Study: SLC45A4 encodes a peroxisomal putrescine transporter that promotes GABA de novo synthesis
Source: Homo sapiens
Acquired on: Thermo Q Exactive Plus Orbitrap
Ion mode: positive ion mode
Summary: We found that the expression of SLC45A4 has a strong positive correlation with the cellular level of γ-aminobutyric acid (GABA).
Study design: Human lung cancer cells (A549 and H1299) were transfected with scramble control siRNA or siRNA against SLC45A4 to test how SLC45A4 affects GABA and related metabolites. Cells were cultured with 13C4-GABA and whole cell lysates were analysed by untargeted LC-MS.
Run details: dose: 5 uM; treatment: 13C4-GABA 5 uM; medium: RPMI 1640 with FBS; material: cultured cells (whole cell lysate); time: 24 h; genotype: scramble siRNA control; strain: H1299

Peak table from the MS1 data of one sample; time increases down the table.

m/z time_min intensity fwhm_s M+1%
297.990 7.08 1.5e5 9 -
143.995 7.08 1.2e5 16 -
183.061 7.08 1.0e5 16 -
183.024 7.08 8.6e4 18 -
202.994 7.08 7.0e4 19 -
141.998 7.08 3.8e4 12 -
391.086 7.08 3.6e4 12 -
166.048 7.08 3.5e4 2 -
116.986 7.08 3.3e4 13 -
255.980 7.08 3.3e4 10 -
420.970 7.09 9.7e4 15 -
455.018 7.09 6.5e4 13 -
439.041 7.09 4.7e4 14 -
208.075 7.09 4.0e4 20 -
141.066 7.09 3.4e4 41 -
554.905 7.09 4.7e4 5 -
214.987 7.09 3.2e4 7 -
218.033 7.10 1.7e5 18 -
357.038 7.10 7.9e4 13 -
281.029 7.10 4.3e4 10 -
299.970 7.10 3.8e4 6 -
196.154 7.12 1.3e5 147 -
194.117 7.12 9.7e4 249 -
240.180 7.12 8.2e4 142 -
166.107 7.13 3.8e4 41 -
132.089 7.14 3.4e4 38 -
156.149 7.15 4.5e4 33 -
222.112 7.15 3.4e4 42 -
138.091 7.15 3.3e4 43 -
322.185 7.15 1.6e5 83 -
285.188 7.15 3.5e4 41 -
144.102 7.17 4.9e4 18 -
232.169 7.18 3.7e4 97 -
181.133 7.18 3.7e4 41 -
329.243 7.20 4.1e4 32 -
228.195 7.21 2.1e5 360 -
136.091 7.21 2.1e5 9 -
436.341 7.22 1.1e5 31 32
134.081 7.22 4.3e4 3 -
240.015 7.22 4.1e4 15 -
388.211 7.23 2.2e5 77 25
332.148 7.23 1.7e5 339 -
431.384 7.23 1.4e5 33 -
74.061 7.23 1.0e5 38 -
416.373 7.23 7.0e4 51 -
135.085 7.23 5.2e4 9 -
156.102 7.23 4.7e4 57 -
102.055 7.24 1.4e5 24 -
147.080 7.24 4.2e4 38 -
189.970 7.24 3.3e4 35 -
407.283 7.25 1.6e5 84 -
125.071 7.26 7.1e4 674 -
187.107 7.26 5.7e4 12 -
246.032 7.26 5.2e4 13 -
273.253 7.26 5.0e4 30 -
432.387 7.26 3.8e4 24 -
184.920 7.27 3.3e4 14 -
164.029 7.28 1.3e5 21 -
284.185 7.28 1.8e5 90 -
184.889 7.28 7.5e4 17 -
224.881 7.28 3.4e4 13 -
117.066 7.28 3.2e4 38 -
362.225 7.29 1.1e5 109 -
226.180 7.30 1.2e5 104 -
200.201 7.30 1.0e5 112 -
322.018 7.30 4.0e4 15 -
338.341 7.31 4.4e4 75 -
343.153 7.32 2.0e5 361 -
315.122 7.32 8.8e4 129 -
149.060 7.32 1.7e5 94 -
120.056 7.32 3.7e4 107 -
167.106 7.32 3.7e4 108 -
247.057 7.33 2.6e5 7 -
278.131 7.33 3.4e4 97 -
269.039 7.35 8.3e4 8 -
291.021 7.35 6.0e4 7 -
198.185 7.35 4.5e4 98 -
142.948 7.35 3.8e4 34 -
162.907 7.37 1.8e5 38 -
186.112 7.38 4.0e4 362 -
399.177 7.39 6.3e4 15 -
228.971 7.40 3.7e4 18 -
478.323 7.40 3.3e4 10 -
239.665 7.41 7.5e4 10 27
224.042 7.41 6.9e4 19 -
168.154 7.41 4.8e4 7 -
195.624 7.41 4.0e4 8 -
78.040 7.41 3.7e4 11 -
280.996 7.41 2.2e5 21 -
174.087 7.41 1.5e5 9 -
198.993 7.41 7.5e4 16 -
362.998 7.41 6.6e4 19 -
196.619 7.41 5.4e4 7 -
277.992 7.41 4.0e4 22 -
120.003 7.41 4.0e4 14 -
299.010 7.42 7.1e4 11 -
283.033 7.42 5.6e4 13 -
175.119 7.42 4.7e4 11 -
262.924 7.42 3.3e4 16 -
320.988 7.43 3.9e4 20 -
205.010 7.43 9.0e4 16 -
123.007 7.44 2.3e5 15 -
205.068 7.44 3.3e4 13 -
76.040 7.44 2.8e5 13 -
240.020 7.44 1.7e5 15 -
157.049 7.44 4.0e4 97 -
183.015 7.45 1.5e5 18 -
219.174 7.46 7.0e4 38 -
225.109 7.47 3.3e4 20 -
374.996 7.47 3.2e4 16 -
217.129 7.50 3.5e4 9 -
251.031 7.50 4.3e4 9 -
265.018 7.52 8.6e4 23 -
292.008 7.52 4.0e4 13 -
173.092 7.53 5.5e4 10 -
347.021 7.57 3.3e4 22 -
184.003 7.60 3.3e4 23 -
356.982 7.63 4.8e4 24 -
224.979 7.63 3.9e4 18 -
341.005 7.64 3.9e4 18 -
265.955 7.64 3.3e4 13 -
286.942 7.65 3.5e4 13 -
136.078 7.66 1.6e5 2 -
247.004 7.66 1.3e5 12 -
279.919 7.66 5.5e4 15 -
320.896 7.66 3.3e4 11 -
420.970 7.67 3.8e4 8 -
338.967 7.68 6.5e4 8 -
426.987 7.68 3.3e4 12 -
90.073 7.71 2.8e5 2 -
86.061 7.71 2.9e5 2 -
220.047 7.72 3.8e4 9 -
134.066 7.72 9.4e4 2 -
280.068 7.72 8.7e4 7 -
294.154 7.73 1.7e5 334 -
110.060 7.73 3.9e4 109 -
174.103 7.73 3.7e4 14 -
283.043 7.73 3.5e4 5 -
274.051 7.74 2.9e5 25 -
277.128 7.74 2.2e5 330 -
267.026 7.74 5.7e4 10 -
273.045 7.74 5.2e4 21 -
340.077 7.74 5.0e4 8 -
280.175 7.74 3.8e4 45 -
356.054 7.74 1.2e5 8 -
371.315 7.74 6.8e4 122 -
258.074 7.75 1.2e5 22 -
399.250 7.75 5.8e4 98 -
235.154 7.75 4.4e4 100 -
268.211 7.75 3.3e4 42 -
203.091 7.75 4.0e4 99 -
449.127 7.76 5.9e4 17 -
301.212 7.76 4.0e4 41 -
102.034 7.76 3.3e4 4 -
191.040 7.76 1.7e5 16 -
293.195 7.76 4.1e4 95 -
251.047 7.76 4.0e4 22 -
336.310 7.76 3.9e4 82 -
191.164 7.76 3.9e4 44 -
344.227 7.76 3.4e4 31 -
252.180 7.76 3.3e4 45 -
208.154 7.77 3.6e4 100 -
149.080 7.77 5.7e4 11 -
381.253 7.77 5.6e4 98 -
406.131 7.77 3.9e4 15 -
352.305 7.77 3.6e4 103 -
131.053 7.78 1.3e5 13 -
238.201 7.79 1.1e5 146 -
288.289 7.79 1.0e5 126 -
454.662 7.79 4.0e4 5 -
190.045 7.79 3.5e4 6 -
138.082 7.79 1.3e5 12 -
105.068 7.79 6.8e4 10 -
526.237 7.79 4.6e4 10 -
193.049 7.79 3.7e4 11 -
245.044 7.79 3.6e4 27 -
265.149 7.79 3.3e4 8 -
161.096 7.79 3.3e4 4 -
193.061 7.80 1.8e5 13 -
214.039 7.80 1.5e5 15 -
322.152 7.80 1.4e5 9 -
148.073 7.80 7.7e4 12 -
154.040 7.80 6.0e4 11 -
451.085 7.80 4.6e4 12 -
350.141 7.80 4.3e4 14 -
208.169 7.80 3.9e4 93 -
106.075 7.80 3.5e4 9 -
328.171 7.80 2.0e5 9 -
344.135 7.80 1.7e5 12 -
211.148 7.80 8.0e4 16 -
91.077 7.80 7.0e4 12 -
548.218 7.80 6.8e4 10 -
360.099 7.80 6.3e4 14 -
156.108 7.80 5.9e4 14 -
73.048 7.80 4.9e4 9 -
101.060 7.80 4.8e4 94 -
481.253 7.80 4.2e4 7 -
478.323 7.81 1.1e5 18 -
157.067 7.81 9.2e4 12 -
92.037 7.81 9.0e4 158 -
541.697 7.81 5.3e4 9 -
174.080 7.81 4.1e4 12 -
498.237 7.81 2.1e5 10 20
88.048 7.81 7.5e4 10 -
199.069 7.81 7.1e4 17 -
344.157 7.81 5.6e4 92 -
226.049 7.81 5.2e4 18 -
534.215 7.81 5.1e4 9 -
388.341 7.81 4.9e4 96 -
710.251 7.81 4.9e4 9 -
259.154 7.81 4.4e4 99 -
137.076 7.81 4.0e4 12 -
538.185 7.81 4.0e4 7 -
454.159 7.81 3.7e4 9 -
716.269 7.81 3.5e4 8 -
391.232 7.81 3.5e4 10 -
527.191 7.81 3.3e4 3 -
197.059 7.82 1.8e5 18 -
350.153 7.82 1.1e5 12 -
168.154 7.82 9.8e4 11 -
151.048 7.82 8.1e4 12 -
372.135 7.82 6.7e4 13 -
531.206 7.82 6.1e4 6 -
310.222 7.82 5.9e4 106 -
171.076 7.82 5.4e4 13 -
530.200 7.82 4.7e4 6 -
538.688 7.82 4.4e4 9 100
173.128 7.82 4.1e4 49 -
328.159 7.82 3.7e4 10 -
229.067 7.82 3.6e4 30 -
106.093 7.82 2.6e5 14 -
194.056 7.82 2.4e5 14 -
174.071 7.82 1.3e5 11 -
366.118 7.82 1.0e5 14 -
535.176 7.82 8.1e4 10 -
482.259 7.82 6.9e4 8 -
80.050 7.82 6.0e4 13 -
85.042 7.82 3.3e4 43 -
98.060 7.82 3.3e4 3 -
473.066 7.82 3.2e4 6 -
107.081 7.83 2.6e5 10 -
520.220 7.83 1.8e5 11 -
541.194 7.83 1.1e5 11 -
497.231 7.83 1.0e5 9 -
170.062 7.83 9.9e4 11 -
205.129 7.83 6.6e4 12 -
191.060 7.83 6.3e4 12 -
168.102 7.83 5.2e4 350 -
504.241 7.83 4.6e4 11 -
544.706 7.83 4.0e4 2 -
232.079 7.83 3.9e4 2 -
184.133 7.83 3.4e4 65 -
134.066 7.83 2.7e5 11 -
101.071 7.83 2.4e5 17 -
367.125 7.83 2.0e5 17 -
152.098 7.83 1.6e5 14 -
519.213 7.83 1.1e5 10 -
155.100 7.83 1.1e5 2 -
157.054 7.83 7.1e4 13 -
530.703 7.83 6.4e4 7 -
464.284 7.83 5.3e4 6 -
711.257 7.83 4.1e4 5 -
445.068 7.83 3.8e4 9 -
526.222 7.83 3.7e4 9 -
117.066 7.83 3.4e4 49 -
177.105 7.84 2.8e5 12 -
533.711 7.84 5.5e4 7 -
626.226 7.84 3.9e4 6 -
252.069 7.85 2.2e5 21 -
542.201 7.85 1.6e5 11 -
174.047 7.85 9.4e4 14 -
251.063 7.85 4.6e4 11 -
295.112 7.85 3.8e4 10 -
695.281 7.85 3.2e4 3 -
373.142 7.85 2.0e5 12 -
236.092 7.85 1.7e5 19 -
491.211 7.85 7.8e4 9 -
307.196 7.85 5.6e4 9 -
352.163 7.85 4.9e4 10 -
340.077 7.85 3.5e4 14 -
329.165 7.86 9.2e4 15 -
513.194 7.86 7.8e4 9 -
338.117 7.86 7.6e4 15 -
335.181 7.86 5.1e4 100 -
322.140 7.86 3.2e4 7 -
384.206 7.86 3.2e4 3 -
108.103 7.86 6.6e4 13 -
286.248 7.86 5.0e4 108 -
717.276 7.86 5.0e4 9 -
128.071 7.86 4.9e4 18 -
536.183 7.86 4.6e4 11 -
324.274 7.86 4.0e4 88 -
368.264 7.87 3.5e4 47 -
232.079 7.87 3.5e4 8 -
274.101 7.87 7.6e4 19 -
159.076 7.87 5.3e4 10 -
351.147 7.88 1.2e5 15 -
90.071 7.88 7.3e4 12 -
252.180 7.88 3.5e4 451 -
232.069 7.88 5.7e4 22 -
157.109 7.89 3.7e4 12 -
234.078 7.89 3.5e4 16 -
217.098 7.90 5.0e4 20 -
155.100 7.91 9.6e4 3 -
118.065 7.91 4.0e4 102 -
134.066 7.93 1.8e5 4 -
401.206 7.93 9.4e4 105 -
208.990 7.93 4.1e4 58 -
190.992 7.96 8.3e4 10 -
241.154 7.96 7.1e4 12 -
224.128 7.96 4.3e4 179 -
154.163 7.96 3.7e4 12 -
140.107 7.96 3.5e4 55 -
169.133 7.96 3.4e4 104 -
333.152 7.96 4.1e4 96 -
385.128 7.96 4.1e4 11 -
267.026 7.96 3.9e4 16 -
301.098 7.98 3.5e4 12 -
323.080 7.99 3.9e4 14 -
134.066 8.00 1.2e5 4 -
365.104 8.00 4.0e4 23 -
230.007 8.00 4.8e4 22 -
92.047 8.01 3.7e4 19 -
432.040 8.01 3.7e4 19 -
399.177 8.01 3.5e4 31 -
445.382 8.02 4.3e4 103 -
402.210 8.02 3.7e4 31 -
106.050 8.03 1.4e5 21 -
352.100 8.04 5.1e4 12 -
154.021 8.05 4.7e4 21 -
346.084 8.05 8.3e4 14 -
330.118 8.05 4.4e4 12 -
330.107 8.06 3.8e4 14 -
324.102 8.08 1.0e5 14 -
373.175 8.08 3.7e4 105 -
384.207 8.09 3.3e4 26 -
171.016 8.10 7.8e4 12 -
208.025 8.10 5.9e4 36 -
87.056 8.11 2.8e5 9 -
116.034 8.11 9.8e4 20 -
391.233 8.11 3.3e4 20 -
132.102 8.12 1.1e5 209 -
134.058 8.12 3.3e4 19 -
88.040 8.13 3.6e4 26 -
273.167 8.13 3.2e4 30 -
192.998 8.14 5.1e4 16 -
303.061 8.15 7.2e4 17 -
212.034 8.17 1.6e5 24 -
87.056 8.18 2.6e5 2 -
325.043 8.20 7.0e4 15 -
87.056 8.20 2.7e5 16 -
253.060 8.21 5.9e4 24 -
319.036 8.21 3.4e4 20 -
128.953 8.21 1.3e5 48 -
237.033 8.21 8.4e4 24 -
107.967 8.21 4.4e4 36 -
249.001 8.21 3.4e4 39 -
215.051 8.23 1.0e5 27 -
335.013 8.23 9.1e4 26 -
259.027 8.24 3.7e4 20 -
160.133 8.25 8.1e4 10 -
162.907 8.25 5.7e4 45 -
231.028 8.27 1.5e5 29 -
253.010 8.28 2.3e5 26 -
296.065 8.33 1.5e5 6 -
277.083 8.33 3.4e4 5 -
340.100 8.34 5.7e4 6 -
362.094 8.34 5.3e4 7 -
356.077 8.35 1.9e5 7 12
362.082 8.35 4.0e4 6 -
378.059 8.35 4.0e4 8 -
438.081 8.35 3.6e4 7 -
420.278 8.35 7.9e4 103 -
428.110 8.35 4.2e4 6 -
316.163 8.35 3.7e4 5 -
410.999 8.36 4.6e4 25 -
184.003 8.38 3.9e4 44 -
220.081 8.39 4.1e4 5 -
154.017 8.42 3.8e4 8 -
198.989 8.46 9.1e4 32 -
186.995 8.46 3.3e4 41 -
206.027 8.47 1.4e5 38 -
278.955 8.48 4.8e4 33 -
136.078 8.49 3.1e5 3 -
344.984 8.49 7.6e4 33 -
496.956 8.49 6.4e4 11 -
282.932 8.49 5.3e4 32 -
237.978 8.49 4.2e4 25 -
320.896 8.49 3.3e4 32 -
280.979 8.49 3.2e4 29 -
420.970 8.50 1.2e5 24 -
280.953 8.50 6.3e4 30 -
322.989 8.51 7.6e4 24 -
239.018 8.51 7.3e4 27 -
302.973 8.51 4.9e4 34 -
247.003 8.51 1.3e5 36 -
404.992 8.51 5.0e4 24 -
282.013 8.51 3.9e4 24 -
213.970 8.51 3.9e4 27 -
338.967 8.52 2.6e5 24 10
